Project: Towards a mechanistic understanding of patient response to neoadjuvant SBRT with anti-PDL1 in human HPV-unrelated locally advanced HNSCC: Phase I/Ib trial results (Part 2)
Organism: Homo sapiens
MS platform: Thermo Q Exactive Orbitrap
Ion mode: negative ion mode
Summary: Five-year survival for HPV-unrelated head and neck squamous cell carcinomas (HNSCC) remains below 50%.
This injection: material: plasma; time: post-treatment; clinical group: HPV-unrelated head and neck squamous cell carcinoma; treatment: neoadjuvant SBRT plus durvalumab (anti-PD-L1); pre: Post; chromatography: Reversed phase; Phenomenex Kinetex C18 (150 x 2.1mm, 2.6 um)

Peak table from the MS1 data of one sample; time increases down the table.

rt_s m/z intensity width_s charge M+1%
104 243.123 1.7e5 2 - -
104 229.107 1.7e5 2 - -
104 201.112 1.6e5 2 - -
104 117.927 1.6e5 6 - -
104 136.050 1.6e5 8 - -
104 174.055 1.4e5 1 - -
104 160.934 1.4e5 2 - -
104 145.050 1.3e5 1 - -
104 198.839 1.2e5 21 - -
104 101.023 1.1e5 17 - -
104 122.035 1.1e5 43 - -
104 148.050 1.1e5 3 - -
104 255.124 1.0e5 3 - -
104 245.139 9.6e4 2 - -
104 185.081 9.3e4 2 - -
104 204.066 8.9e4 2 - -
104 101.059 8.8e4 2 - -
104 225.114 8.5e4 2 - -
104 253.106 8.5e4 2 - -
104 375.097 8.5e4 1 - -
104 313.127 8.4e4 1 - -
104 255.233 8.2e4 18 - -
104 173.081 8.1e4 2 - -
104 334.047 7.3e4 1 - -
104 211.097 7.3e4 2 - -
104 245.102 7.3e4 2 - -
104 197.081 7.1e4 3 - -
104 345.156 7.0e4 1 - -
104 285.134 6.4e4 2 - -
104 128.034 6.3e4 9 - -
104 98.034 5.5e4 8 - -
104 242.140 5.5e4 1 - -
104 118.925 5.3e4 4 - -
104 100.039 5.2e4 9 - -
104 223.097 5.2e4 2 - -
104 227.092 5.0e4 1 - -
104 343.995 5.0e4 16 - -
104 270.135 4.7e4 2 - -
104 91.002 4.6e4 2 - -
104 273.134 4.5e4 2 - -
104 259.119 4.5e4 2 - -
104 152.045 4.5e4 17 - -
104 104.024 4.3e4 2 - -
104 201.077 3.5e4 3 - -
104 269.139 3.4e4 3 - -
104 110.023 3.4e4 19 - -
104 217.144 3.3e4 2 - -
104 113.023 3.2e4 6 - -
104 119.024 2.9e4 56 - -
104 329.160 2.9e4 3 - -
104 156.066 2.6e4 5 - -
104 202.073 2.4e4 2 - -
104 315.145 2.4e4 1 - -
104 175.097 2.3e4 2 - -
104 138.018 2.3e4 7 - -
104 80.024 2.2e4 2 - -
104 179.056 2.2e4 3 - -
104 142.050 2.1e4 7 - -
104 126.018 2.1e4 1 - -
104 347.003 2.0e4 43 - -
104 113.988 2.0e4 13 - -
104 141.054 1.8e4 2 - -
104 180.033 1.7e4 2 - -
104 143.070 2.0e5 2 - -
104 238.077 1.9e5 1 - -
104 291.080 1.8e5 1 - -
104 303.145 1.6e5 1 - -
104 349.167 1.3e5 1 - -
104 321.155 1.3e5 1 - -
104 115.039 1.3e5 15 - -
104 311.666 1.3e5 1 - -
104 269.150 1.2e5 1 - -
104 123.055 1.1e5 15 - -
104 275.150 9.8e4 2 - -
104 153.018 9.8e4 2 - -
104 199.097 9.6e4 3 - -
104 367.098 9.3e4 1 - -
104 315.085 8.4e4 2 - -
104 145.086 8.1e4 2 - -
104 143.107 7.9e4 10 - -
104 153.091 6.7e4 3 - -
104 287.150 6.5e4 3 - -
104 137.034 6.5e4 8 - -
104 315.076 6.0e4 1 - -
104 144.960 6.0e4 1 - -
104 195.066 6.0e4 2 - -
104 172.105 5.8e4 2 - -
104 171.138 5.8e4 4 - -
104 171.047 5.6e4 2 - -
104 87.018 5.5e4 18 - -
104 258.171 5.4e4 3 - -
104 343.224 4.9e4 2 - -
104 241.108 4.9e4 3 - -
104 433.208 4.8e4 2 - -
104 133.039 4.8e4 4 - -
104 71.012 4.8e4 4 - -
104 317.160 4.6e4 2 - -
104 139.050 4.6e4 5 - -
104 73.028 4.2e4 5 - -
104 164.034 4.0e4 2 - -
